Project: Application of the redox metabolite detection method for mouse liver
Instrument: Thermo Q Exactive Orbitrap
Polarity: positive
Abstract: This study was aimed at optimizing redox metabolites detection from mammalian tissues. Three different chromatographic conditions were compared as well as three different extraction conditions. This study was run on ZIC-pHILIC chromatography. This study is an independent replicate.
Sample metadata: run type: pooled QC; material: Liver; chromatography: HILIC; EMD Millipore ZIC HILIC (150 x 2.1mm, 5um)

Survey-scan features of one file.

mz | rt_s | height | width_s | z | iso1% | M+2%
774.547 | 1233 | 2.4e4 | 21 | - | - | -
537.679 | 1233 | 2.4e4 | 14 | - | - | -
654.609 | 1233 | 2.4e4 | 17 | - | - | -
96.928 | 1235 | 1.3e5 | 35 | - | - | -
414.744 | 1235 | 1.3e5 | 32 | - | - | -
560.726 | 1235 | 6.9e4 | 39 | - | - | -
378.785 | 1235 | 6.5e4 | 33 | - | - | -
416.741 | 1235 | 6.0e4 | 33 | - | - | -
332.789 | 1235 | 5.6e4 | 44 | - | - | -
578.698 | 1235 | 5.3e4 | 23 | - | - | -
508.666 | 1235 | 4.0e4 | 23 | - | - | -
600.680 | 1235 | 3.3e4 | 33 | - | - | -
500.724 | 1235 | 3.0e4 | 39 | - | - | -
176.867 | 1235 | 2.9e4 | 33 | - | - | -
776.611 | 1235 | 2.6e4 | 18 | - | - | -
176.869 | 1235 | 2.4e4 | 21 | - | - | -
685.201 | 1235 | 2.3e4 | 21 | - | - | -
232.841 | 1236 | 2.5e5 | 36 | - | - | -
576.700 | 1236 | 8.0e4 | 29 | - | - | -
498.726 | 1236 | 7.7e4 | 38 | - | - | -
798.593 | 1236 | 4.6e4 | 32 | - | - | -
760.637 | 1236 | 4.1e4 | 24 | - | - | -
554.653 | 1236 | 3.6e4 | 23 | - | - | -
800.592 | 1236 | 3.6e4 | 29 | - | - | -
74.098 | 1236 | 3.4e4 | 29 | - | - | -
590.611 | 1236 | 3.4e4 | 20 | - | - | -
714.611 | 1236 | 3.1e4 | 29 | - | - | -
318.783 | 1236 | 3.0e4 | 27 | - | - | -
838.547 | 1236 | 2.7e4 | 15 | - | - | -
576.664 | 1236 | 2.4e4 | 11 | - | - | -
370.753 | 1238 | 1.9e5 | 32 | - | - | -
452.699 | 1238 | 9.3e4 | 27 | - | - | -
514.700 | 1238 | 7.7e4 | 29 | - | - | -
536.682 | 1238 | 7.1e4 | 36 | - | - | -
180.871 | 1238 | 6.4e4 | 38 | - | - | -
492.692 | 1238 | 5.5e4 | 38 | - | - | -
460.770 | 1238 | 5.3e4 | 39 | - | - | -
698.637 | 1238 | 5.2e4 | 24 | - | - | -
278.829 | 1238 | 4.9e4 | 39 | - | - | -
494.689 | 1238 | 4.1e4 | 30 | - | - | -
388.755 | 1238 | 4.0e4 | 39 | - | - | -
662.680 | 1238 | 2.8e4 | 36 | - | - | -
738.591 | 1238 | 2.8e4 | 30 | - | - | -
526.689 | 1238 | 2.4e4 | 21 | - | - | -
316.785 | 1239 | 1.9e5 | 32 | - | - | -
376.787 | 1239 | 1.3e5 | 30 | - | - | -
372.752 | 1239 | 7.8e4 | 30 | - | - | -
614.655 | 1239 | 4.9e4 | 29 | - | - | -
616.653 | 1239 | 3.6e4 | 26 | - | - | -
640.697 | 1239 | 3.0e4 | 30 | - | - | -
762.635 | 1239 | 2.4e4 | 14 | - | - | -
814.567 | 1239 | 2.4e4 | 20 | - | - | -
234.840 | 1241 | 7.1e4 | 35 | - | - | -
138.919 | 1241 | 7.1e4 | 39 | - | - | -
176.872 | 1241 | 6.2e4 | 38 | - | - | -
638.699 | 1241 | 5.9e4 | 29 | - | - | -
676.655 | 1241 | 4.7e4 | 29 | - | - | -
576.635 | 1241 | 3.7e4 | 30 | - | - | -
478.742 | 1241 | 3.3e4 | 36 | - | - | -
122.096 | 1241 | 2.7e4 | 113 | - | - | -
276.831 | 1242 | 1.6e5 | 38 | - | - | -
678.653 | 1242 | 3.0e4 | 27 | - | - | -
470.701 | 1242 | 2.8e4 | 29 | - | - | -
752.567 | 1244 | 2.5e4 | 24 | - | - | -
616.627 | 1244 | 2.5e4 | 12 | - | - | -
290.832 | 1244 | 2.3e4 | 14 | - | - | -
418.756 | 1245 | 2.4e4 | 39 | - | - | -
254.865 | 1250 | 6.7e4 | 41 | - | - | -
644.707 | 1253 | 2.6e4 | 21 | - | - | -
115.075 | 1253 | 2.3e4 | 12 | - | - | -
139.018 | 1254 | 4.8e4 | 8 | - | - | -
